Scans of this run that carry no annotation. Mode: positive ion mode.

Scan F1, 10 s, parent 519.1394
<peaks>
299.062 100
167.056 33
344.977 19
91.058 15
239.095 13
281.051 11
415.037 11
149.045 10
359.029 10
73.048 6
223.064 5
334.888 5
334.927 4
225.043 4
</peaks>

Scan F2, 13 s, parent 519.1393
<peaks>
299.062 100
167.055 42
344.977 22
415.036 16
91.058 16
149.045 15
281.052 13
359.029 11
239.095 9
334.960 8
223.064 6
73.048 6
225.042 5
</peaks>

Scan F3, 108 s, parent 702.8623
<peaks>
226.952 100
362.926 18
158.964 16
90.977 8
294.939 6
430.914 5
</peaks>

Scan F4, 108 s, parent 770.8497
<peaks>
226.952 100
362.926 25
158.964 13
430.914 12
90.977 7
294.939 6
</peaks>

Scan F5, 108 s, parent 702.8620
<peaks>
226.952 100
362.927 21
158.964 13
90.977 8
294.939 7
430.914 5
</peaks>

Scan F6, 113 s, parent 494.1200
<peaks>
332.067 100
494.120 39
198.019 31
154.029 4
</peaks>

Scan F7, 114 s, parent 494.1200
<peaks>
494.120 100
198.019 51
332.067 43
154.028 7
346.103 4
335.137 3
331.096 3
335.184 3
265.076 3
450.132 3
395.051 2
180.009 2
</peaks>

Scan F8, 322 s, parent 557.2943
<peaks>
557.292 100
335.095 17
189.929 2
395.145 1
509.312 1
106.936 1
343.812 1
327.132 1
223.278 1
89.060 1
50.914 1
</peaks>

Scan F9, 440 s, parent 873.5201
<peaks>
873.517 100
557.294 31
339.214 13
747.626 11
826.757 6
301.143 5
268.141 5
516.222 5
73.090 5
</peaks>

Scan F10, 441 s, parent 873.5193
<peaks>
873.516 100
557.293 29
747.662 13
339.214 10
762.569 6
276.106 5
406.311 5
800.556 5
350.358 5
699.501 4
565.395 4
205.232 4
230.922 4
106.990 4
463.439 4
108.860 4
363.126 4
107.091 4
</peaks>

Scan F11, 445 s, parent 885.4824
<peaks>
885.483 100
659.362 11
629.245 11
184.074 3
248.298 3
230.162 3
271.069 2
</peaks>

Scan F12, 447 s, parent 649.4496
<peaks>
223.130 100
177.088 88
253.141 63
207.099 47
193.120 36
269.172 10
299.183 10
131.107 5
369.223 5
283.151 5
339.215 3
</peaks>

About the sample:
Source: Quercus velutina
Acquired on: Orbitrap Fusion
Study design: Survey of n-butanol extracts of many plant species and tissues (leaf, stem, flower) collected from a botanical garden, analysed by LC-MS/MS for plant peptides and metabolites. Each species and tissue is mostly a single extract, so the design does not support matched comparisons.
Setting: botanical garden, adult live plants
Material: stem
Study: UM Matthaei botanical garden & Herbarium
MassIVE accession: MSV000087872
